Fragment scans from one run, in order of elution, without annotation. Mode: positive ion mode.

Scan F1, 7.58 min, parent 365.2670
365.2639; 100 / 363.2494; 38 / 226.9495; 12 / 345.2469; 10 / 205.1226; 10 / 123.1197; 9 / 277.2236; 9 / 173.0083; 9
337.7370; 9 / 129.0720; 8 / 169.0987; 8 / 346.2498; 8 / 293.2415; 8 / 362.2339; 8 / 318.1545; 8 / 358.2093; 8
303.2418; 7 / 342.1697; 7 / 291.1969; 7 / 317.2429; 7 / 109.1021; 7 / 177.1240; 7

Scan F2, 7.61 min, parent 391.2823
391.2810; 100 / 389.2617; 27 / 173.0109; 9 / 269.7723; 8 / 319.2667; 8 / 220.1415; 8 / 206.7907; 8 / 165.1265; 7
193.0851; 7 / 289.2542; 6 / 344.7775; 6 / 233.0980; 6 / 327.2208; 6 / 373.2425; 6 / 269.1483; 6 / 353.2430; 6
370.1767; 6 / 372.2242; 6 / 177.1664; 5 / 308.1877; 5 / 257.2191; 5 / 323.1188; 5

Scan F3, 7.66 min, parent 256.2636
256.2641; 100 / 187.1528; 9 / 239.1505; 9 / 224.1315; 7 / 254.1359; 7 / 218.9182; 6 / 195.0790; 6 / 91.0526; 5
201.9204; 5

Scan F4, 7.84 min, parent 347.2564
347.2557; 100 / 345.2384; 49 / 307.2219; 4 / 302.2180; 4 / 345.1610; 4 / 151.0982; 4 / 289.9925; 3 / 145.1136; 3
275.1631; 3 / 344.2250; 3 / 181.1006; 3 / 46.9575; 3 / 283.2057; 3 / 189.1589; 3 / 242.2377; 3 / 276.9053; 3
345.1285; 3 / 95.0182; 2 / 189.1288; 2 / 195.1203; 2 / 223.1429; 2 / 210.1411; 2

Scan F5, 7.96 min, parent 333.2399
333.2402; 100 / 331.2600; 30 / 331.2273; 22 / 285.2290; 13 / 149.1367; 10 / 259.8596; 9 / 117.0737; 8 / 161.1349; 8
189.1632; 8 / 313.2893; 8 / 129.9828; 8 / 151.0814; 8 / 159.1163; 7 / 278.2657; 7 / 151.1450; 7 / 229.0747; 7
175.1197; 7 / 229.1591; 7 / 262.1876; 7 / 201.1605; 7 / 235.1692; 7 / 135.1152; 7

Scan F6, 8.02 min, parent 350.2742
350.2752; 100 / 221.1114; 29 / 218.1720; 28 / 233.1408; 22 / 133.1030; 20 / 251.0927; 19 / 309.2266; 19 / 335.7726; 18
172.8645; 18 / 239.1687; 18 / 348.2478; 18 / 113.0433; 17 / 301.1087; 17 / 348.7284; 17 / 158.9580; 17 / 158.1110; 16
277.2240; 16 / 214.1270; 15 / 275.0247; 15 / 348.2901; 15

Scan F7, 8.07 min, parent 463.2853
103.9042; 100 / 171.1418; 51 / 189.0879; 51 / 237.0926; 50 / 461.3582; 50 / 460.3243; 47 / 460.2432; 45 / 351.2080; 42
135.1173; 42 / 242.2781; 42 / 187.2261; 41 / 331.2656; 41 / 321.2151; 40 / 360.0237; 40 / 349.2042; 38 / 380.2113; 37
140.0639; 36 / 402.7048; 36 / 417.2841; 36 / 139.1445; 35 / 215.0949; 35 / 253.1364; 35

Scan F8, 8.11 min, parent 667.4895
345.2406; 100 / 346.2447; 30 / 347.2458; 11 / 319.2270; 5 / 446.3037; 4 / 370.2538; 3 / 158.9706; 3 / 209.0380; 3
323.1765; 3 / 484.2056; 3 / 345.1042; 3 / 575.8063; 3 / 262.9356; 3 / 493.4017; 3 / 245.0027; 3 / 376.6922; 3
417.3576; 3 / 663.4739; 3 / 665.3796; 3 / 167.0684; 3 / 492.7786; 3 / 179.0978; 3

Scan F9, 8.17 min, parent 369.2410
369.2404; 100 / 310.2075; 3 / 321.2415; 2 / 367.2486; 2 / 262.2681; 2 / 356.8928; 2 / 119.0524; 2 / 289.1430; 2
135.1174; 2 / 366.1752; 2 / 322.2470; 2 / 329.2236; 2 / 237.1449; 2 / 291.2688; 2 / 163.1507; 2 / 199.1584; 2
311.2635; 2 / 330.1403; 2 / 367.2761; 2 / 157.0843; 1 / 276.1945; 1 / 351.2903; 1

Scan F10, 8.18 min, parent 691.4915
345.2386; 100 / 369.2398; 72 / 346.2423; 30 / 370.2440; 14 / 347.2470; 12 / 373.2842; 9 / 689.4543; 8 / 404.7008; 7
366.1447; 6 / 513.2927; 6 / 242.1235; 6 / 305.2569; 6 / 291.1397; 6 / 630.3961; 6 / 305.1804; 6 / 185.1623; 6
444.0236; 6 / 167.0530; 5 / 269.0736; 5 / 662.7257; 5 / 292.9150; 5 / 395.1447; 5

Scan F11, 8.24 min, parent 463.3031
461.2883; 100 / 325.2798; 83 / 389.2244; 83 / 460.7769; 80 / 113.0094; 79 / 279.0793; 70 / 444.2454; 63 / 109.1042; 61
218.0883; 61 / 329.8470; 61 / 446.2780; 61 / 376.8965; 59 / 229.1165; 56 / 285.0421; 56 / 407.2143; 56 / 449.2174; 55
303.2015; 54 / 319.2170; 54 / 343.2679; 52 / 383.1039; 52 / 337.2400; 51 / 394.2704; 51

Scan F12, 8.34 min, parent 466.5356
466.5336; 100 / 463.7876; 15 / 463.3003; 11 / 325.2444; 9 / 281.1683; 8 / 123.1235; 7 / 320.2282; 7 / 334.1266; 6
464.3690; 6 / 283.1741; 6 / 333.7047; 6 / 239.8898; 6 / 263.1747; 6 / 311.1583; 6 / 237.2278; 6 / 191.0775; 5
251.0930; 5 / 331.1574; 5 / 187.1474; 5 / 226.9501; 5 / 308.2128; 5 / 464.7862; 5

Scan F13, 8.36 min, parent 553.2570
553.2556; 100 / 551.3503; 15 / 419.1819; 8 / 226.9470; 5 / 169.1198; 5 / 363.2677; 5 / 388.1813; 4 / 345.2477; 4
465.2399; 4 / 318.8904; 4 / 551.4230; 4 / 177.1111; 4 / 235.2089; 4 / 283.2276; 4 / 339.2316; 4 / 511.3243; 4
198.1374; 4 / 251.1497; 4 / 502.4168; 4 / 423.2085; 3 / 462.3040; 3 / 531.0010; 3

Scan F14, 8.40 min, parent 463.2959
463.2989; 100 / 461.3482; 37 / 460.2007; 34 / 288.9263; 30 / 461.2099; 29 / 438.7843; 28 / 424.3923; 28 / 461.2986; 27
233.1560; 26 / 461.1619; 26 / 124.0505; 26 / 293.7398; 25 / 431.3412; 25 / 277.2141; 24 / 342.1555; 23 / 369.1975; 23
281.9294; 22 / 424.3595; 21 / 427.3535; 21 / 161.0955; 20 / 268.9588; 20 / 443.2312; 20

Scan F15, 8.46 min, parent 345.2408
345.2400; 100 / 301.2155; 6 / 151.0733; 6 / 125.0598; 5 / 189.1619; 5 / 187.1131; 5 / 121.1022; 5 / 177.0933; 5
190.1705; 4 / 227.1450; 4 / 163.1473; 4 / 143.0706; 4 / 343.2184; 4 / 201.1608; 3 / 145.0995; 3 / 109.0586; 3
289.1767; 3 / 273.1862; 3 / 149.1452; 3 / 173.1231; 3 / 247.1787; 3 / 338.1802; 3

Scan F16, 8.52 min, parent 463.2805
461.2743; 100 / 404.2442; 97 / 270.9901; 90 / 232.1331; 84 / 143.1118; 79 / 297.1367; 79 / 109.1127; 76 / 275.1702; 74
234.1509; 67 / 461.3721; 64 / 259.9366; 63 / 295.1982; 63 / 341.2285; 63 / 393.2060; 63 / 373.2084; 61 / 423.1552; 60
315.2120; 57 / 325.2729; 56 / 334.2610; 56 / 374.6863; 56 / 409.2293; 56 / 443.3906; 56

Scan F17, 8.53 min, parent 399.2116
399.2123; 100 / 397.2347; 12 / 330.2529; 9 / 151.0741; 9 / 227.2080; 9 / 296.3004; 9 / 261.1671; 8 / 144.8791; 8
188.1506; 8 / 213.1644; 8 / 231.0792; 8 / 381.3108; 8 / 397.4507; 8 / 258.1557; 7 / 331.2226; 7 / 262.9229; 7
316.1511; 6

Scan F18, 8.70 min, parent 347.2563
347.2543; 100 / 345.2324; 7 / 345.2682; 6 / 318.0486; 6 / 317.1760; 6 / 217.1285; 6 / 283.2041; 5 / 179.0871; 5
129.0722; 5 / 185.1061; 5 / 321.8827; 5 / 150.0947; 5 / 345.1440; 5 / 145.0659; 4 / 248.1905; 4 / 175.1512; 4
305.2429; 4 / 160.1169; 4 / 199.0432; 4 / 344.1538; 4 / 345.2031; 4 / 133.0824; 4

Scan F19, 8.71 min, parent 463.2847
285.1668; 100 / 242.2938; 87 / 319.2316; 85 / 393.2189; 81 / 273.1830; 79 / 279.0995; 79 / 381.3533; 79 / 313.2152; 76
329.2585; 76 / 217.1343; 73 / 330.2053; 73 / 461.2560; 73 / 243.9385; 71 / 418.9896; 71 / 223.1017; 66 / 254.0184; 66
268.2450; 66 / 443.2522; 66 / 383.1588; 63 / 239.1504; 61 / 405.1290; 61 / 461.3415; 60

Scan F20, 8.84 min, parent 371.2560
371.2537; 100 / 369.2258; 7 / 368.4222; 6 / 301.2067; 5 / 369.1801; 5 / 340.1809; 4 / 168.9823; 4 / 347.1984; 4
184.1694; 4 / 355.0634; 3 / 185.0455; 3 / 272.1768; 3 / 121.0605; 3 / 283.2370; 3 / 355.2397; 3 / 356.7079; 3
271.2353; 3 / 329.2470; 3 / 159.0757; 3 / 191.1017; 3 / 265.1832; 3 / 316.1661; 3

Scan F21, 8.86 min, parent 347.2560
347.2543; 100 / 149.0284; 6 / 327.2388; 6 / 345.1530; 5 / 163.0284; 5 / 131.0900; 5 / 345.2229; 5 / 295.1674; 4
121.1043; 4 / 275.2357; 4 / 147.1369; 4 / 301.2120; 4 / 261.1215; 4 / 199.0036; 3 / 286.2226; 3 / 291.9378; 3
285.2201; 3 / 309.0653; 3 / 205.0828; 3 / 238.8793; 3 / 281.9039; 3 / 201.1591; 3

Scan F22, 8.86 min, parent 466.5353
466.5321; 100 / 463.2934; 13 / 150.0238; 8 / 191.1101; 8 / 109.1021; 7 / 310.9154; 7 / 429.7302; 7 / 201.1629; 6
400.1923; 6 / 431.2870; 6 / 190.0249; 6 / 259.1218; 6 / 118.9414; 6 / 396.8312; 6 / 176.0292; 6 / 242.2792; 6
175.1457; 6 / 185.0808; 6 / 406.3311; 6 / 276.9152; 6 / 463.7635; 6 / 464.2779; 6

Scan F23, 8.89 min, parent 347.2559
347.2562; 100 / 345.2426; 13 / 306.2753; 10 / 204.0921; 7 / 227.0935; 7 / 95.0861; 6 / 283.2740; 6 / 301.2189; 6
304.9111; 5 / 263.1321; 5 / 345.1539; 5 / 337.1557; 5 / 216.9845; 5 / 273.1266; 5 / 303.2325; 5 / 165.0881; 5
275.2357; 5 / 324.2251; 5 / 285.2201; 5 / 345.7019; 5 / 240.2623; 4 / 345.2077; 4

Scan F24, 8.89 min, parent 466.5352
466.5347; 100 / 463.3096; 10 / 368.1079; 7 / 263.8202; 6 / 123.1144; 6 / 179.1055; 6 / 361.2026; 6 / 242.2655; 6
209.0836; 6 / 270.3250; 6 / 344.1163; 5 / 242.2872; 5 / 315.0984; 5 / 464.2478; 5 / 376.4096; 5 / 463.8019; 5
464.3083; 5 / 169.0159; 5 / 399.2174; 5 / 197.0851; 4 / 329.1352; 4 / 431.1051; 4

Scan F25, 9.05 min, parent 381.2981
381.2976; 100 / 272.2595; 5 / 188.1014; 5 / 308.1953; 5 / 313.2082; 5 / 305.2534; 5 / 191.1820; 4 / 235.1204; 4
251.1591; 4 / 276.1979; 4 / 109.1189; 4 / 156.9870; 4 / 235.0702; 4 / 316.1951; 4 / 333.1781; 4 / 311.2459; 4
273.1337; 4 / 379.4165; 4 / 379.2422; 3 / 379.2042; 3

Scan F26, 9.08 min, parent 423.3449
423.3447; 100 / 421.2821; 10 / 288.9272; 9 / 167.0169; 8 / 289.9150; 7 / 371.1825; 7 / 185.0702; 7 / 286.9339; 7
323.1837; 6 / 225.1874; 6 / 421.1642; 6 / 292.9320; 6 / 368.2422; 6 / 420.2534; 6 / 107.0869; 6 / 226.9499; 6
170.1566; 5 / 195.1400; 5 / 333.2756; 5 / 420.2901; 5 / 185.1189; 5 / 337.1167; 5

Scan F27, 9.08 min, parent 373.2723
373.2698; 100 / 371.2554; 46 / 341.3057; 11 / 159.1137; 9 / 193.1960; 9 / 158.9857; 9 / 293.2114; 9 / 311.0773; 9
203.1836; 8 / 275.0777; 7 / 267.2615; 7 / 328.2733; 7 / 370.8629; 7 / 371.4073; 7 / 227.2468; 6 / 306.8933; 6
371.1714; 6

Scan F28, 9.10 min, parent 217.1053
217.1044; 100 / 207.1370; 7 / 215.1284; 7 / 123.0415; 7 / 173.1051; 6 / 205.1226; 6 / 127.1124; 6 / 215.0873; 6
171.1025; 6 / 149.0599; 6 / 120.9948; 5

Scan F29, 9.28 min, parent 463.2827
266.1852; 100 / 406.1865; 96 / 430.7869; 87 / 237.1570; 85 / 347.0872; 82 / 270.3151; 76 / 385.2463; 76 / 297.0676; 75
394.3057; 75 / 345.2395; 73 / 391.2200; 73 / 215.1239; 67 / 310.2104; 67 / 459.2996; 67 / 214.2549; 65 / 305.8825; 64
325.9080; 64 / 380.1521; 64 / 461.3529; 64 / 461.2636; 53

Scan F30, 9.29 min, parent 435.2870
435.2862; 100 / 433.2965; 12 / 415.2514; 10 / 244.7623; 9 / 253.8847; 9 / 127.1460; 9 / 275.2025; 9 / 362.1978; 8
432.3951; 8 / 125.1298; 7 / 433.2397; 7 / 433.7494; 7 / 229.9605; 7 / 432.2966; 7 / 433.4510; 7 / 234.9855; 7
395.3021; 7 / 417.2632; 7 / 295.9776; 6 / 300.0661; 6 / 137.0907; 6 / 195.1146; 6

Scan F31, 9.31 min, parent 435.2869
435.2863; 100 / 433.2873; 20 / 432.2340; 12 / 433.2406; 9 / 277.1177; 8 / 283.1668; 8 / 135.0247; 7 / 173.0764; 7
347.8367; 7 / 365.1547; 7 / 320.8582; 7 / 375.1944; 7 / 395.1085; 6 / 398.1882; 6 / 414.3536; 6 / 226.9578; 6
276.2007; 6 / 289.6876; 6 / 211.2013; 6 / 184.8859; 6 / 203.1493; 6 / 322.2417; 6

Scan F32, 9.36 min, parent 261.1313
261.1311; 100 / 208.1410; 7 / 259.1107; 7 / 174.0099; 6 / 173.1007; 6 / 217.1899; 6 / 191.1405; 5 / 259.1444; 5
259.2787; 5

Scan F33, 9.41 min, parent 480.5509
480.5495; 100 / 477.3641; 7 / 256.3008; 6 / 125.0610; 5 / 251.2031; 5 / 389.3542; 5 / 442.2720; 5 / 257.3087; 4
287.1563; 4 / 395.2947; 4 / 477.3163; 4 / 144.0775; 4 / 335.2257; 4 / 462.2735; 4 / 202.0503; 4 / 285.2439; 4
389.2089; 4 / 445.2780; 4 / 163.0717; 4 / 168.0730; 4 / 187.1144; 4 / 159.0809; 4

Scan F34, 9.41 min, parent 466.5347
466.5309; 100 / 463.2871; 8 / 421.4003; 6 / 463.3369; 6 / 169.1610; 5 / 330.9107; 5 / 307.1546; 5 / 464.3381; 5
427.2628; 5 / 430.2836; 5 / 113.0962; 4 / 179.1403; 4 / 251.0075; 4 / 390.1950; 4 / 447.3424; 4 / 388.1848; 4
279.2024; 4 / 433.2404; 4 / 463.7757; 4 / 150.0239; 4 / 107.9639; 4 / 242.2843; 4

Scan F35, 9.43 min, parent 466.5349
466.5341; 100 / 123.1167; 11 / 420.7386; 8 / 179.1482; 7 / 464.3138; 7 / 463.3524; 7 / 463.2892; 6 / 242.2827; 6
410.3287; 6 / 189.0879; 5 / 265.2090; 5 / 297.1707; 5 / 432.2756; 5 / 199.1329; 5 / 224.9722; 4 / 180.1512; 4
464.2353; 4 / 464.4068; 4 / 437.3094; 4 / 463.7743; 3

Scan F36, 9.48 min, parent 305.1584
305.1578; 100 / 303.1123; 18 / 125.9374; 7 / 231.0852; 5 / 257.0887; 5 / 260.1773; 5 / 115.0391; 5 / 250.0785; 5
261.2188; 5 / 282.9296; 4 / 283.1841; 4 / 303.1435; 4 / 161.1385; 4 / 275.1868; 4 / 287.1735; 4 / 219.9855; 4
199.1637; 4 / 303.1881; 4

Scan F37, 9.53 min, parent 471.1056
471.1062; 100 / 172.1154; 27 / 469.2931; 15 / 173.1155; 13 / 116.0546; 11 / 468.2924; 8 / 286.0333; 8 / 265.9610; 6
197.9737; 5 / 412.2947; 5 / 395.1587; 5 / 468.5044; 5 / 415.3311; 5 / 469.3832; 5 / 446.2068; 5 / 364.2050; 5
407.1503; 5 / 155.1024; 5 / 195.0957; 5 / 320.0891; 5 / 329.1728; 5 / 177.0475; 5

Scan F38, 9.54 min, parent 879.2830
471.1050; 100 / 473.1035; 47 / 472.1055; 19 / 172.1160; 19 / 474.1082; 10 / 475.1018; 8 / 268.0243; 6 / 432.1145; 3
116.0487; 3 / 286.0350; 3 / 129.0360; 3 / 312.1418; 3 / 368.1886; 3 / 477.0949; 3 / 876.6646; 3 / 208.0753; 2
359.3030; 2 / 391.1393; 2 / 104.9965; 2 / 158.9617; 2 / 220.0946; 2 / 466.5283; 2

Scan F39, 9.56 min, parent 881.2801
471.1044; 100 / 473.1026; 82 / 472.1089; 33 / 474.1028; 24 / 172.1155; 20 / 475.1008; 15 / 286.0330; 7 / 116.0553; 7
430.9070; 7 / 373.2432; 7 / 172.0884; 6 / 192.9445; 5 / 231.1367; 5 / 345.2551; 5 / 270.9784; 5 / 409.0242; 5
174.1125; 5 / 465.2271; 5 / 468.4823; 4 / 575.2861; 4 / 751.4422; 4 / 217.1609; 4

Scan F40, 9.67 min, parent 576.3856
576.3853; 100 / 574.4099; 22 / 573.4208; 20 / 573.3772; 17 / 389.2204; 15 / 226.9538; 13 / 565.8885; 13 / 333.2025; 11
459.2742; 10 / 517.8018; 9 / 253.1814; 9 / 357.1216; 9 / 565.4415; 9 / 243.1399; 9 / 265.1472; 9 / 336.7503; 8
348.2637; 8 / 341.3425; 8 / 507.8102; 8 / 230.1418; 8 / 289.2035; 8 / 408.2429; 8

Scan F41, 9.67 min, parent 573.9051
571.4219; 100 / 183.1149; 78 / 277.1376; 78 / 155.0924; 75 / 439.2633; 74 / 562.9172; 74 / 308.8834; 72 / 221.1290; 68
417.2513; 68 / 371.1576; 65 / 572.2888; 65 / 309.1948; 64 / 436.2818; 64 / 199.1328; 62 / 267.1961; 62 / 300.9668; 62
345.2474; 62 / 573.9066; 62 / 448.3487; 61 / 339.1467; 59 / 565.3848; 59 / 142.0327; 58

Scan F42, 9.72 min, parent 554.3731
554.3711; 100 / 552.3564; 27 / 551.3539; 25 / 276.1602; 10 / 340.3557; 10 / 551.6331; 10 / 185.1216; 9 / 142.1230; 8
336.7544; 8 / 345.2104; 8 / 188.1013; 8 / 551.8954; 8 / 279.1892; 8 / 508.5532; 8 / 543.3817; 8 / 543.8897; 8
241.1612; 8 / 447.8943; 8 / 352.8907; 7 / 133.0870; 7 / 364.8852; 7 / 210.1212; 7

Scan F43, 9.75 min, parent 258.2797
256.2592; 100 / 256.3038; 76 / 258.2785; 68 / 133.0891; 42 / 161.1407; 40 / 173.1156; 40 / 113.1320; 36 / 155.0403; 32
103.0760; 29 / 219.0885; 29

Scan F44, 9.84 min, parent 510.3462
508.5450; 100 / 510.3419; 51 / 499.8491; 13 / 256.2613; 11 / 508.3348; 10 / 471.0959; 10 / 358.7674; 8 / 472.1061; 8
373.7043; 7 / 320.2421; 7 / 181.0687; 7 / 507.3271; 7 / 223.0689; 7 / 476.2807; 7 / 171.1028; 6 / 270.0799; 6
477.3367; 6 / 342.1965; 6 / 508.8065; 6 / 282.3137; 6 / 305.1802; 6 / 471.9342; 6

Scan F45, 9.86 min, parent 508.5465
508.5467; 100 / 185.1434; 17 / 196.2091; 15 / 492.5510; 14 / 280.1712; 13 / 477.3283; 12 / 193.1628; 12 / 232.9799; 12
249.1823; 12 / 422.2141; 11 / 122.9314; 11 / 306.8969; 11 / 151.0765; 10 / 506.3904; 10 / 397.4307; 10 / 417.3414; 10
467.2681; 10 / 144.1422; 10 / 243.1217; 10 / 490.2592; 10 / 111.0400; 10 / 471.1307; 10

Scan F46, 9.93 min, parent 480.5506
480.5505; 100 / 444.7787; 3 / 327.2261; 3 / 316.1702; 2 / 461.3449; 2 / 478.3157; 2 / 265.9454; 2 / 265.9664; 2
195.1011; 2 / 478.3652; 2 / 390.1402; 2 / 417.1786; 2 / 283.1638; 2 / 285.3449; 2 / 362.9451; 2 / 373.2314; 2
444.4094; 2 / 411.4586; 2 / 255.0694; 2 / 265.1439; 2 / 378.2388; 2 / 373.6814; 2

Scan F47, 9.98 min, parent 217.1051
217.1040; 100 / 215.1282; 15 / 75.7329; 6

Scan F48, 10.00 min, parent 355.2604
355.2606; 100 / 353.3241; 17 / 352.3194; 11 / 314.3533; 7 / 219.2064; 7 / 158.0157; 6 / 235.2389; 6 / 217.2014; 6
353.1273; 6 / 288.9269; 5 / 342.1991; 5 / 142.0635; 5 / 269.0960; 5 / 353.2582; 5 / 309.1071; 5 / 314.1981; 5

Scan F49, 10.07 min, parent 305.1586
305.1582; 100 / 303.1436; 18 / 149.0232; 7 / 303.1140; 7 / 139.1088; 6 / 152.8201; 6 / 130.9894; 5 / 303.0898; 5

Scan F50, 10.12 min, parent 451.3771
451.3774; 100 / 413.2699; 16 / 381.2981; 9 / 177.0715; 5 / 243.9418; 5 / 346.7842; 5 / 397.2724; 5 / 406.4590; 5
231.1822; 5 / 448.3079; 5 / 247.2072; 5 / 263.2329; 5 / 408.2118; 5 / 403.3208; 5 / 433.1914; 5 / 448.2487; 5
315.1451; 4 / 409.2378; 4 / 349.1640; 4 / 301.1368; 4 / 395.3587; 4 / 396.8243; 4

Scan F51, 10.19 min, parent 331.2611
331.2584; 100 / 329.2418; 17 / 329.1944; 13 / 329.0797; 12 / 143.0831; 8 / 128.9523; 8 / 155.1023; 7 / 265.9647; 7
212.1627; 7 / 214.1473; 7 / 329.1150; 6 / 129.9827; 6 / 315.2187; 6 / 156.9444; 6

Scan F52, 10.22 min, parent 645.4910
645.4942; 100 / 643.4825; 13 / 203.0728; 13 / 226.9511; 13 / 136.1139; 12 / 442.8842; 12 / 610.0255; 12 / 641.9409; 11
643.4002; 11 / 353.1314; 11 / 335.2475; 11 / 628.5181; 11 / 237.1171; 10 / 305.2427; 10 / 601.3706; 10 / 641.5677; 10
503.3607; 10 / 129.9872; 10 / 158.9708; 10 / 639.4171; 10 / 501.2437; 9 / 111.0399; 9

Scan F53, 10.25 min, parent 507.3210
507.3256; 100 / 505.3159; 41 / 256.2593; 35 / 284.2903; 35 / 437.2309; 34 / 268.3265; 32 / 284.3171; 26 / 179.0791; 23
431.1553; 22 / 504.8340; 21 / 459.2133; 20 / 243.1247; 20 / 257.3024; 20 / 301.2228; 20 / 211.1524; 20 / 367.0973; 20
433.2489; 20 / 492.5444; 19 / 129.0519; 19 / 174.8669; 19 / 205.1173; 19 / 254.2784; 19

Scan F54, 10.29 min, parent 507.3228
507.3265; 100 / 284.2930; 53 / 256.2627; 52 / 282.3172; 41 / 287.1528; 39 / 282.2769; 32 / 504.3179; 32 / 502.7910; 32
101.0754; 29 / 346.1908; 29 / 505.3883; 29 / 439.2794; 28 / 504.5150; 27 / 149.1378; 27 / 226.9622; 27 / 288.9667; 27
505.3243; 26 / 438.2422; 26 / 488.4404; 26 / 505.3586; 25 / 243.1183; 25 / 268.2937; 25

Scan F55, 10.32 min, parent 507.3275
256.2618; 100 / 257.2640; 74 / 282.3115; 70 / 437.2476; 70 / 505.3705; 66 / 270.3154; 61 / 254.2800; 60 / 210.1212; 52
300.9947; 51 / 201.0163; 49 / 411.1396; 49 / 483.3780; 48 / 201.0614; 47 / 438.3298; 47 / 100.1133; 46 / 165.0090; 46
285.2910; 46 / 312.3280; 46 / 274.1969; 45 / 505.3242; 45 / 255.7818; 44 / 504.4097; 44

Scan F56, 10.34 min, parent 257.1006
257.0985; 100 / 189.0883; 9 / 255.1775; 8 / 255.2061; 8 / 133.0893; 7 / 141.9807; 7 / 223.1314; 7 / 185.1027; 6
210.7709; 6 / 255.1166; 6

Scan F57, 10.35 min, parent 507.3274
507.3239; 100 / 256.2605; 58 / 254.2896; 49 / 437.2429; 37 / 441.3082; 35 / 282.3109; 32 / 505.2900; 30 / 133.9171; 29
224.1016; 29 / 274.1938; 28 / 204.1521; 28 / 268.2613; 26 / 199.0994; 25 / 492.5427; 25 / 505.3307; 25 / 226.9513; 24
463.4256; 24 / 371.1684; 24 / 432.7975; 24 / 375.1949; 23 / 470.2714; 23 / 137.1329; 23

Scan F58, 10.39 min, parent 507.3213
507.3255; 100 / 282.3175; 23 / 256.2619; 23 / 231.0209; 21 / 441.3019; 20 / 505.3299; 19 / 415.2651; 16 / 401.8617; 15
242.2900; 14 / 149.0938; 14 / 436.8675; 14 / 463.2743; 14 / 138.1272; 13 / 441.2587; 13 / 469.3297; 13 / 312.3308; 13
148.9577; 12 / 254.2906; 12 / 459.2223; 12 / 383.1966; 12 / 236.1277; 11 / 449.8073; 11

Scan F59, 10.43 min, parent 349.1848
349.1808; 100 / 218.1770; 8 / 347.1682; 8 / 338.9823; 8 / 347.0731; 8 / 129.9919; 7 / 232.8918; 7 / 100.9675; 7
306.1512; 7 / 318.6629; 7 / 142.9690; 7 / 282.1635; 7 / 227.0399; 7 / 347.2510; 6 / 153.0915; 6 / 347.1271; 6
347.3029; 6 / 274.8632; 6

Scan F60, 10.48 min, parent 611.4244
611.4244; 100 / 336.9267; 11 / 226.9489; 11 / 573.8502; 9 / 283.2645; 8 / 609.3047; 8 / 361.2412; 8 / 569.8192; 8
344.9815; 8 / 576.3930; 7 / 282.3107; 7 / 318.8834; 7 / 492.8186; 7 / 184.2049; 7 / 239.9637; 7 / 265.9618; 7
336.2763; 7 / 608.9502; 7 / 293.2831; 7 / 243.9417; 7 / 479.2175; 7 / 608.4003; 7

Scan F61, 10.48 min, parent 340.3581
340.3568; 100 / 191.0940; 9 / 251.1497; 9 / 225.1039; 8 / 149.1356; 8 / 277.1779; 8 / 290.6951; 8 / 260.2351; 7
119.0850; 7 / 338.2866; 7 / 129.0497; 7 / 242.2444; 6 / 275.0844; 6 / 326.1711; 6

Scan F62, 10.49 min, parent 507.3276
507.3253; 100 / 441.2955; 43 / 505.3531; 38 / 256.2625; 32 / 492.5469; 27 / 282.3102; 25 / 128.9502; 24 / 226.9500; 24
461.0895; 23 / 71.9268; 23 / 239.1259; 23 / 242.9294; 23 / 225.2323; 22 / 504.3459; 21 / 228.2351; 20 / 462.1372; 20
285.2882; 20 / 373.9857; 20 / 463.2202; 19 / 504.5110; 19 / 505.5620; 19 / 284.2949; 18

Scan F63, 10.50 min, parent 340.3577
340.3586; 100 / 338.3050; 3 / 153.0916; 3 / 226.9621; 3 / 205.2144; 3 / 318.8266; 3 / 290.9090; 3 / 122.0965; 3
274.1413; 3 / 326.1891; 3 / 168.9827; 3 / 301.1333; 3 / 130.1262; 3 / 249.2139; 2 / 299.3228; 2 / 219.1274; 2

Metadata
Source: Cyanobacteria
MS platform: maXis
Preparation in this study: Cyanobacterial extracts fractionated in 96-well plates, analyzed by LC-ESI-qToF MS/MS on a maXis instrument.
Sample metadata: method: LC-ESI-qToF MS/MS, maXis
Data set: Cyanobacteria
